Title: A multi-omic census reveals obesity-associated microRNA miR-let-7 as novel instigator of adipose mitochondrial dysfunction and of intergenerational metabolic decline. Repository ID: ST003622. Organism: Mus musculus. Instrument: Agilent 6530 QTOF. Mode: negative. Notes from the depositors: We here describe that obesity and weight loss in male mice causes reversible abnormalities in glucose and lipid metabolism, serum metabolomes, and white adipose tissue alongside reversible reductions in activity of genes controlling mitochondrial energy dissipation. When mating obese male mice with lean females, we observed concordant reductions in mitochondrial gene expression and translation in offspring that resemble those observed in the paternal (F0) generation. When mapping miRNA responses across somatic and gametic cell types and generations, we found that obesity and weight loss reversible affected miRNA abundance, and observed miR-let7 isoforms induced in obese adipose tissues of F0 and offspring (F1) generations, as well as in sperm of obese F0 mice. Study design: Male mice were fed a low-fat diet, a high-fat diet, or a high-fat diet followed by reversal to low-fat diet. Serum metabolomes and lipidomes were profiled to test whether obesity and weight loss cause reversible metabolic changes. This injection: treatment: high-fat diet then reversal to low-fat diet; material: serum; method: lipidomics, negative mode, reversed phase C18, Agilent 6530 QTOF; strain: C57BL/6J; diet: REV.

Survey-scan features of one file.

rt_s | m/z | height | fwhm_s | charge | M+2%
207 | 307.262 | 2.7e4 | 6 | 1 | 5
210 | 776.496 | 6.7e3 | 5 | 1 | 18
212 | 1370.779 | 4.4e3 | 5 | 1 | 37
213 | 574.450 | 5.4e5 | 7 | 1 | 11
213 | 295.262 | 8.3e3 | 6 | 1 | -
214 | 656.452 | 1.6e4 | 8 | 1 | 15
215 | 586.449 | 1.8e4 | 11 | 1 | 15
216 | 616.459 | 3.6e4 | 11 | 1 | -
218 | 618.475 | 1.4e5 | 8 | 1 | 12
218 | 700.478 | 5.6e3 | 8 | 1 | 20
219 | 630.474 | 5.1e3 | 7 | - | -
219 | 604.459 | 2.6e4 | 6 | 1 | 15
220 | 357.278 | 3.5e3 | 7 | - | -
224 | 283.263 | 4.4e5 | 5 | 1 | 2
224 | 365.265 | 6.4e4 | 5 | 1 | 3
224 | 447.268 | 2.1e4 | 5 | 1 | 6
224 | 529.272 | 8.9e3 | 5 | 1 | -
224 | 589.510 | 4.9e3 | 2 | - | -
224 | 611.275 | 4.1e3 | 5 | 1 | -
224 | 600.464 | 1.4e4 | 15 | 1 | 17
224 | 612.463 | 4.5e3 | 8 | 1 | 17
224 | 441.252 | 3.5e3 | 7 | 1 | 28
225 | 451.301 | 6.1e3 | 5 | 1 | -
226 | 369.299 | 2.9e4 | 5 | 1 | 5
228 | 397.298 | 6.2e3 | 5 | 1 | 8
228 | 645.505 | 5.1e3 | 5 | 1 | 16
231 | 670.467 | 1.2e4 | 7 | 1 | 16
232 | 588.465 | 3.7e5 | 7 | 1 | 11
232 | 309.278 | 8.3e4 | 5 | 1 | 3
233 | 391.281 | 1.1e4 | 5 | 1 | -
233 | 473.284 | 3.7e3 | 5 | 1 | -
234 | 630.475 | 1.4e4 | 7 | 1 | -
235 | 521.382 | 2.3e4 | 5 | 1 | 8
235 | 603.386 | 6.6e3 | 5 | 1 | 13
236 | 632.491 | 4.5e4 | 6 | 1 | 12
239 | 874.587 | 3.6e3 | 5 | 1 | 33
240 | 641.407 | 1.0e4 | 6 | 1 | 16
241 | 733.548 | 7.7e3 | 6 | 1 | 14
243 | 614.480 | 1.8e4 | 9 | 1 | 17
243 | 545.013 | 3.5e3 | 80 | - | -
245 | 297.277 | 4.7e3 | 8 | 1 | -
245 | 915.520 | 4.7e3 | 6 | 1 | 22
246 | 833.517 | 6.1e4 | 5 | 1 | 15
247 | 61.988 | 3.5e3 | 41 | - | -
248 | 764.526 | 3.8e3 | 8 | 1 | -
249 | 881.517 | 2.2e4 | 6 | 1 | -
249 | 857.518 | 2.7e5 | 5 | 1 | 15
249 | 939.521 | 1.6e4 | 5 | 1 | -
249 | 1021.523 | 4.5e3 | 6 | 1 | -
249 | 1103.526 | 3.4e3 | 6 | 1 | 29
251 | 602.480 | 1.4e5 | 6 | 1 | 13
253 | 759.563 | 3.2e4 | 6 | 1 | 14
253 | 841.567 | 4.7e3 | 7 | 1 | 20
253 | 1001.610 | 4.9e3 | 6 | 1 | -
254 | 887.617 | 1.9e4 | 5 | 1 | 27
254 | 923.588 | 5.0e3 | 7 | 1 | 53
257 | 965.536 | 9.6e3 | 6 | 1 | -
257 | 745.501 | 9.3e3 | 6 | 1 | -
257 | 907.533 | 3.9e3 | 6 | 1 | -
257 | 883.533 | 1.4e5 | 5 | 1 | 16
257 | 143.990 | 5.5e3 | 46 | - | -
258 | 860.535 | 2.0e4 | 12 | 1 | 9
259 | 747.563 | 1.5e4 | 6 | 1 | 12
259 | 465.306 | 6.9e3 | 14 | 1 | 19
261 | 628.495 | 5.6e3 | 7 | 1 | 17
262 | 59.076 | 3.7e3 | 3 | - | -
263 | 616.495 | 1.2e4 | 7 | 1 | 16
264 | 159.975 | 3.7e3 | 80 | - | -
264 | 835.533 | 1.7e4 | 6 | 1 | 18
265 | 871.532 | 1.5e4 | 5 | 1 | 18
266 | 700.535 | 5.8e3 | 5 | 1 | 21
267 | 100.932 | 1.0e4 | 79 | - | -
268 | 846.554 | 6.1e3 | 5 | - | -
268 | 311.293 | 1.1e4 | 6 | 1 | -
269 | 732.561 | 5.8e4 | 5 | 1 | 13
269 | 768.537 | 8.1e3 | 6 | 1 | 43
269 | 814.562 | 6.0e3 | 6 | - | -
269 | 815.554 | 4.0e3 | 6 | - | -
270 | 463.010 | 5.3e3 | 83 | - | -
271 | 913.581 | 4.5e3 | 5 | 1 | -
271 | 469.027 | 4.4e3 | 27 | - | -
272 | 446.373 | 2.0e4 | 6 | 1 | 6
272 | 788.542 | 1.4e4 | 7 | 1 | 20
272 | 1426.841 | 4.6e3 | 5 | 1 | 40
273 | 445.366 | 1.2e4 | 5 | - | -
273 | 387.024 | 9.6e3 | 83 | 1 | -
274 | 305.022 | 2.0e4 | 204 | - | -
274 | 337.309 | 9.9e3 | 6 | 1 | -
275 | 171.026 | 1.6e4 | 11 | 1 | -
275 | 519.367 | 7.1e3 | 6 | 1 | 14
276 | 761.580 | 1.2e5 | 5 | 1 | 12
276 | 925.586 | 5.4e3 | 6 | 1 | 19
276 | 812.542 | 4.8e3 | 6 | 1 | -
276 | 747.518 | 1.7e4 | 5 | 1 | 16
276 | 843.583 | 1.3e4 | 5 | 1 | 15
276 | 1452.857 | 7.3e3 | 5 | 1 | 43
277 | 943.550 | 6.1e3 | 5 | 1 | 23
277 | 791.510 | 4.7e3 | 4 | 1 | -
277 | 687.540 | 3.7e3 | 6 | 1 | -
278 | 861.549 | 1.9e5 | 4 | 1 | 15
278 | 709.500 | 1.1e4 | 5 | 1 | -
278 | 627.498 | 1.8e5 | 5 | 1 | -
278 | 537.377 | 1.6e4 | 6 | 1 | 10
280 | 909.549 | 5.7e4 | 6 | 1 | -
281 | 885.783 | 2.0e5 | 6 | 1 | 12
281 | 967.552 | 3.3e4 | 10 | 1 | -
281 | 1049.554 | 6.9e3 | 9 | - | -
281 | 885.550 | 2.3e6 | 6 | 1 | 17
281 | 889.561 | 1.5e4 | 6 | - | -
282 | 1050.558 | 4.1e3 | 9 | 1 | 18
283 | 629.510 | 4.3e4 | 8 | 1 | 11
284 | 814.558 | 3.9e4 | 10 | 1 | -
284 | 828.544 | 6.6e3 | 5 | 1 | -
284 | 653.512 | 4.8e3 | 6 | 1 | -
284 | 804.581 | 3.9e3 | 6 | 1 | -
284 | 764.543 | 3.9e3 | 8 | - | -
285 | 915.599 | 5.5e3 | 5 | 1 | 29
286 | 896.562 | 5.9e3 | 16 | 1 | -
286 | 714.550 | 4.7e4 | 5 | 1 | 18
286 | 750.527 | 5.2e3 | 7 | - | -
287 | 479.372 | 4.7e4 | 5 | 1 | 7
288 | 561.376 | 8.6e3 | 5 | 1 | -
288 | 900.568 | 5.3e3 | 9 | - | -
288 | 659.511 | 3.6e3 | 7 | 1 | -
288 | 156.996 | 6.2e3 | 6 | - | -
288 | 559.469 | 5.1e3 | 13 | 1 | -
289 | 911.564 | 2.9e4 | 5 | 1 | 19
289 | 291.198 | 1.0e4 | 7 | 1 | -
289 | 446.201 | 6.1e3 | 34 | 1 | -
289 | 449.149 | 3.5e3 | 7 | 1 | -
289 | 101.004 | 3.5e3 | 5 | - | -
289 | 838.558 | 2.7e4 | 13 | 1 | -
289 | 299.004 | 2.5e4 | 14 | 1 | 4
289 | 489.374 | 2.4e4 | 6 | 1 | 7
289 | 381.007 | 1.3e4 | 11 | 1 | -
289 | 100.932 | 1.2e4 | 10 | - | -
289 | 422.129 | 6.6e3 | 7 | 1 | 14
289 | 375.177 | 4.8e3 | 11 | - | -
289 | 337.230 | 4.1e3 | 13 | - | -
289 | 397.224 | 4.0e3 | 7 | 1 | -
289 | 325.181 | 3.8e3 | 6 | - | -
289 | 253.032 | 3.7e3 | 7 | - | -
290 | 171.026 | 4.7e4 | 8 | 1 | -
290 | 305.021 | 3.1e4 | 20 | 1 | 4
290 | 127.000 | 1.6e4 | 8 | 1 | -
290 | 143.990 | 1.5e4 | 6 | - | -
290 | 387.024 | 1.5e4 | 18 | 1 | -
290 | 265.146 | 1.3e4 | 6 | 1 | -
290 | 341.109 | 1.2e4 | 7 | 1 | 9
290 | 305.213 | 1.0e4 | 7 | 1 | -
290 | 463.010 | 1.0e4 | 10 | 1 | -
290 | 89.023 | 8.1e3 | 9 | - | -
290 | 309.173 | 8.0e3 | 7 | 1 | 52
290 | 61.988 | 6.9e3 | 7 | - | -
290 | 116.971 | 6.5e3 | 5 | - | -
290 | 469.027 | 5.8e3 | 9 | - | -
290 | 488.377 | 5.8e3 | 6 | - | -
290 | 340.124 | 5.7e3 | 8 | - | -
290 | 194.987 | 2.6e4 | 11 | 1 | -
290 | 773.532 | 1.6e4 | 5 | 1 | 18
290 | 400.144 | 1.1e4 | 7 | - | -
290 | 277.182 | 9.3e3 | 8 | 1 | -
290 | 179.054 | 6.4e3 | 8 | - | -
290 | 353.200 | 5.7e3 | 7 | 1 | -
290 | 401.135 | 5.4e3 | 7 | 1 | -
290 | 802.558 | 5.2e3 | 5 | 1 | -
290 | 319.229 | 5.0e3 | 7 | 1 | -
290 | 283.030 | 4.6e3 | 8 | - | -
290 | 787.594 | 3.9e3 | 5 | - | -
291 | 445.198 | 2.5e4 | 82 | - | -
291 | 293.175 | 1.5e4 | 11 | 1 | -
291 | 557.455 | 4.9e3 | 22 | 1 | -
291 | 376.100 | 4.9e3 | 7 | - | -
291 | 291.006 | 4.5e3 | 12 | - | -
291 | 445.363 | 4.2e3 | 5 | - | -
291 | 888.567 | 1.3e5 | 5 | 1 | 7
291 | 158.974 | 2.3e4 | 10 | 1 | 5
291 | 969.566 | 8.7e3 | 7 | 1 | -
291 | 181.069 | 4.9e3 | 15 | - | -
291 | 465.307 | 4.7e3 | 26 | - | -
291 | 712.497 | 3.7e3 | 5 | 1 | -
292 | 507.365 | 4.4e3 | 12 | 1 | -
293 | 425.361 | 3.8e3 | 23 | 1 | -
293 | 760.491 | 5.3e3 | 9 | - | -
294 | 920.563 | 4.1e3 | 14 | 1 | -
296 | 872.563 | 8.9e3 | 8 | 1 | -
296 | 736.498 | 7.7e3 | 8 | 1 | -
296 | 790.559 | 5.0e4 | 7 | 1 | 14
296 | 922.578 | 6.9e3 | 8 | 1 | 24
297 | 840.575 | 5.7e4 | 7 | 1 | 16
297 | 734.532 | 4.2e3 | 9 | 1 | -
298 | 758.577 | 5.5e4 | 7 | 1 | 15
298 | 698.555 | 5.2e4 | 7 | 1 | 13
298 | 812.549 | 8.1e3 | 8 | 1 | -
298 | 788.587 | 7.7e3 | 7 | 1 | -
299 | 912.572 | 1.9e4 | 6 | - | -
300 | 864.574 | 6.2e4 | 7 | 1 | 16
300 | 911.565 | 1.1e4 | 7 | - | -
300 | 946.577 | 8.4e3 | 7 | 1 | 28
302 | 223.018 | 3.6e4 | 24 | 1 | -
302 | 828.573 | 3.7e3 | 8 | 1 | 24
302 | 239.095 | 4.0e3 | 15 | - | -
305 | 1454.873 | 6.3e3 | 5 | 1 | 41
305 | 156.998 | 5.1e3 | 11 | - | -
305 | 409.309 | 3.7e3 | 13 | - | -
306 | 980.579 | 7.5e3 | 4 | 1 | -
306 | 974.564 | 4.3e3 | 7 | - | -
307 | 913.579 | 1.9e4 | 5 | 1 | 22
308 | 898.578 | 3.4e4 | 7 | 1 | -
308 | 792.539 | 4.5e3 | 9 | 1 | 44
308 | 738.506 | 4.5e3 | 8 | 1 | -
308 | 876.595 | 4.3e3 | 7 | 1 | -
308 | 760.491 | 3.7e3 | 7 | 1 | -
309 | 742.537 | 1.3e4 | 6 | 1 | 15
309 | 1574.137 | 1.3e4 | 5 | 1 | 52
309 | 802.558 | 6.9e3 | 7 | 1 | -
309 | 816.576 | 8.7e5 | 7 | 1 | 14
309 | 786.506 | 1.0e4 | 6 | 1 | 15
309 | 846.585 | 1.0e4 | 6 | 1 | 19
309 | 870.555 | 1.0e4 | 5 | - | -
309 | 810.509 | 5.0e3 | 5 | 1 | 25
309 | 775.548 | 3.4e3 | 7 | - | -
310 | 234.974 | 4.6e3 | 16 | - | -
312 | 1622.138 | 7.6e3 | 7 | 1 | 58
312 | 1598.136 | 6.6e3 | 6 | 1 | 52
312 | 864.575 | 3.8e5 | 6 | 1 | -
312 | 918.548 | 4.1e3 | 8 | 1 | -
313 | 871.580 | 4.9e3 | 5 | - | -
313 | 1646.137 | 4.8e3 | 6 | 1 | 66
313 | 840.576 | 5.7e5 | 7 | 1 | -
313 | 946.578 | 1.1e4 | 9 | 1 | -
313 | 766.537 | 1.0e4 | 8 | 1 | -
313 | 894.565 | 7.8e3 | 7 | 1 | 22
313 | 826.559 | 4.5e3 | 7 | - | -
314 | 804.572 | 5.3e3 | 8 | 1 | 17
315 | 922.577 | 1.9e4 | 8 | 1 | -
315 | 789.610 | 4.7e3 | 7 | - | -
316 | 339.325 | 4.5e3 | 14 | 1 | -
319 | 365.340 | 8.4e3 | 6 | 1 | -
320 | 714.506 | 2.8e4 | 6 | 1 | 12
320 | 655.527 | 4.4e3 | 6 | 1 | -
320 | 796.511 | 4.7e3 | 6 | 1 | -
321 | 972.593 | 3.8e3 | 8 | 1 | 31
322 | 890.590 | 4.4e4 | 7 | 1 | -
322 | 792.573 | 4.0e4 | 7 | 1 | 14
322 | 874.575 | 4.0e3 | 8 | 1 | -
322 | 866.590 | 1.3e5 | 7 | 1 | -
322 | 552.497 | 4.0e3 | 10 | - | -
323 | 762.507 | 2.2e5 | 6 | 1 | -
323 | 948.592 | 1.1e4 | 8 | 1 | -
323 | 846.533 | 4.4e3 | 2 | 1 | -
323 | 844.509 | 2.7e4 | 3 | - | -
324 | 738.506 | 9.6e4 | 6 | 1 | -
324 | 820.513 | 1.3e4 | 6 | 1 | -
324 | 844.589 | 2.8e4 | 13 | 1 | -
324 | 614.533 | 4.5e3 | 7 | 1 | 13
324 | 565.445 | 4.1e3 | 16 | - | -
324 | 657.543 | 3.5e3 | 7 | 1 | 14
324 | 768.551 | 3.5e3 | 18 | - | -
325 | 745.528 | 6.3e3 | 7 | 1 | -
326 | 842.589 | 1.7e5 | 17 | 1 | -
326 | 924.592 | 1.6e4 | 14 | 1 | 25
326 | 1006.596 | 4.5e3 | 11 | 1 | -
326 | 582.508 | 4.1e3 | 6 | 1 | 16
326 | 655.421 | 3.6e3 | 6 | 1 | 14
328 | 387.024 | 4.7e3 | 6 | - | -
328 | 830.589 | 1.3e4 | 10 | 1 | -
329 | 637.466 | 5.9e3 | 6 | 1 | 16
329 | 156.996 | 4.8e3 | 16 | - | -
331 | 740.521 | 3.1e4 | 7 | 1 | 12
331 | 822.554 | 4.1e3 | 2 | - | -
332 | 745.552 | 5.5e3 | 7 | - | -
332 | 854.589 | 6.3e3 | 12 | 1 | 23
332 | 878.600 | 5.0e3 | 11 | 1 | 25
332 | 824.578 | 4.5e3 | 7 | 1 | -
333 | 788.522 | 7.4e4 | 5 | 1 | 14
333 | 900.593 | 3.1e4 | 12 | 1 | 19
333 | 1578.168 | 8.1e3 | 7 | 1 | 55
333 | 870.526 | 6.8e3 | 5 | 1 | -
333 | 872.564 | 6.4e3 | 9 | 1 | -
333 | 818.591 | 5.5e5 | 8 | 1 | 13
333 | 744.552 | 9.0e3 | 8 | - | -
333 | 848.592 | 7.6e3 | 7 | 1 | -
333 | 804.576 | 4.6e3 | 8 | 1 | 28
333 | 794.552 | 3.8e3 | 11 | 1 | 43
334 | 764.522 | 1.4e5 | 6 | 1 | 13
334 | 846.527 | 1.4e4 | 7 | 1 | -
334 | 870.600 | 4.5e3 | 8 | - | -
335 | 976.581 | 3.6e3 | 14 | - | -
336 | 850.596 | 3.6e3 | 11 | 1 | 32
337 | 982.596 | 6.4e3 | 15 | - | -
337 | 841.619 | 3.7e3 | 3 | - | -
338 | 826.594 | 8.6e3 | 7 | 1 | -
338 | 726.585 | 4.3e3 | 7 | 1 | -
338 | 786.607 | 3.9e3 | 7 | 1 | -
338 | 983.600 | 3.7e3 | 13 | 1 | -
340 | 353.340 | 3.4e3 | 20 | - | -
341 | 305.021 | 2.1e4 | 11 | - | -
342 | 387.024 | 7.9e3 | 9 | - | -
342 | 463.010 | 4.5e3 | 10 | 1 | -
342 | 698.512 | 1.0e4 | 7 | 1 | -
343 | 156.995 | 5.2e3 | 17 | - | -
344 | 828.516 | 1.9e4 | 6 | 1 | -
344 | 716.522 | 8.2e3 | 8 | 1 | -
344 | 746.511 | 1.2e5 | 7 | 1 | -
346 | 804.515 | 1.1e4 | 6 | 1 | -
346 | 722.511 | 6.9e4 | 6 | 1 | -
347 | 852.609 | 8.0e3 | 7 | 1 | 25
347 | 830.549 | 7.9e3 | 10 | - | -
347 | 1008.612 | 6.3e3 | 9 | 1 | -
347 | 626.535 | 3.7e3 | 7 | 1 | 21
347 | 596.524 | 5.3e4 | 6 | 1 | 10
347 | 536.502 | 5.5e3 | 6 | 1 | 15
348 | 700.526 | 4.3e3 | 8 | - | -
348 | 831.555 | 3.6e3 | 11 | - | -
349 | 748.526 | 6.2e4 | 10 | 1 | 12
349 | 926.609 | 3.2e4 | 8 | 1 | 19
349 | 639.565 | 4.7e3 | 7 | 1 | -
349 | 770.569 | 7.7e3 | 8 | 1 | -
349 | 1630.201 | 6.9e3 | 6 | 1 | 50
349 | 898.584 | 5.4e3 | 7 | 1 | -
349 | 874.615 | 4.5e3 | 7 | 1 | -
350 | 844.607 | 5.0e5 | 7 | 1 | 14
350 | 724.523 | 1.7e4 | 9 | 1 | -
351 | 644.527 | 5.3e3 | 6 | 1 | 15
351 | 832.601 | 4.9e3 | 14 | - | -
352 | 234.974 | 3.7e3 | 12 | - | -
352 | 1654.199 | 4.2e3 | 7 | 1 | 56
353 | 892.606 | 8.0e4 | 7 | 1 | -
353 | 772.528 | 2.8e4 | 6 | 1 | -
353 | 794.568 | 6.1e3 | 8 | 1 | -
353 | 974.609 | 5.3e3 | 12 | 1 | -
353 | 1678.200 | 3.4e3 | 7 | 1 | 60
354 | 868.607 | 3.2e5 | 7 | 1 | -
354 | 854.572 | 4.2e3 | 8 | 1 | -
354 | 922.586 | 3.5e3 | 8 | - | -
355 | 950.609 | 2.2e4 | 9 | 1 | -
356 | 774.540 | 5.7e3 | 9 | 1 | -
357 | 591.424 | 8.9e3 | 6 | 1 | 15
357 | 804.609 | 5.4e3 | 9 | 1 | -
357 | 547.434 | 3.9e3 | 6 | 1 | -
358 | 156.996 | 5.2e3 | 12 | - | -
359 | 1032.612 | 4.5e3 | 9 | 1 | -
359 | 489.391 | 3.9e3 | 7 | 1 | -
360 | 838.640 | 3.8e3 | 7 | 1 | -
360 | 918.622 | 3.8e3 | 7 | 1 | -
361 | 742.537 | 3.4e4 | 7 | 1 | 13
361 | 894.617 | 1.7e4 | 16 | 1 | -
361 | 824.542 | 7.2e3 | 7 | 1 | -
361 | 778.616 | 4.0e3 | 8 | - | -
362 | 820.604 | 1.4e4 | 8 | 1 | 18
362 | 449.359 | 3.9e3 | 16 | - | -
363 | 790.537 | 3.0e4 | 7 | 1 | 20
363 | 843.658 | 1.6e4 | 14 | - | -
363 | 598.538 | 4.7e3 | 8 | 1 | -
364 | 930.552 | 3.8e3 | 7 | 1 | 18
364 | 563.433 | 3.7e3 | 6 | 1 | -
364 | 367.356 | 1.9e4 | 14 | 1 | 7
365 | 766.538 | 1.1e5 | 6 | 1 | 14
365 | 848.543 | 2.0e4 | 6 | 1 | 16
367 | 870.621 | 8.9e4 | 8 | 1 | 16
367 | 952.624 | 1.4e4 | 8 | 1 | 20
367 | 700.526 | 6.1e3 | 7 | 1 | -
367 | 1034.626 | 5.1e3 | 7 | 1 | -
368 | 473.398 | 4.1e4 | 13 | 1 | 8
368 | 239.095 | 4.6e3 | 33 | - | -
368 | 561.450 | 4.2e3 | 6 | 1 | -
370 | 858.622 | 9.9e3 | 9 | 1 | 18
373 | 848.625 | 2.0e4 | 10 | 1 | -
374 | 846.622 | 1.3e5 | 8 | 1 | -
374 | 928.624 | 2.0e4 | 10 | 1 | 18
374 | 882.622 | 4.5e3 | 12 | 1 | -
374 | 1010.627 | 6.9e3 | 10 | 1 | -
375 | 915.600 | 6.3e3 | 6 | 1 | 25
375 | 870.648 | 1.8e4 | 12 | - | -
376 | 869.670 | 2.1e4 | 9 | - | -
377 | 951.675 | 3.8e3 | 8 | - | -
379 | 754.618 | 2.5e4 | 7 | 1 | 15
379 | 831.654 | 4.7e3 | 8 | - | -
379 | 814.639 | 2.2e4 | 7 | 1 | -
379 | 487.377 | 8.4e3 | 8 | 1 | 14
380 | 381.371 | 7.6e3 | 18 | 1 | -
380 | 854.626 | 4.1e3 | 9 | 1 | -
381 | 561.450 | 5.4e3 | 6 | 1 | -
383 | 744.554 | 3.8e3 | 8 | 1 | -
384 | 726.542 | 1.1e4 | 7 | 1 | -
384 | 857.671 | 8.9e3 | 9 | 1 | -
384 | 774.542 | 6.7e4 | 7 | 1 | -
385 | 856.549 | 1.1e4 | 7 | 1 | -
385 | 871.658 | 5.6e3 | 7 | - | -
385 | 780.634 | 5.2e4 | 7 | 1 | 16
385 | 840.655 | 4.4e4 | 7 | 1 | -
385 | 894.626 | 1.6e4 | 8 | 1 | -
385 | 922.658 | 1.2e4 | 7 | 1 | -
385 | 818.614 | 6.1e3 | 10 | - | -
386 | 832.547 | 9.0e3 | 7 | 1 | -
387 | 750.542 | 4.7e4 | 7 | 1 | -
387 | 728.557 | 1.2e4 | 7 | 1 | 14
388 | 816.641 | 1.4e4 | 5 | 1 | -
389 | 776.557 | 6.0e4 | 8 | 1 | -
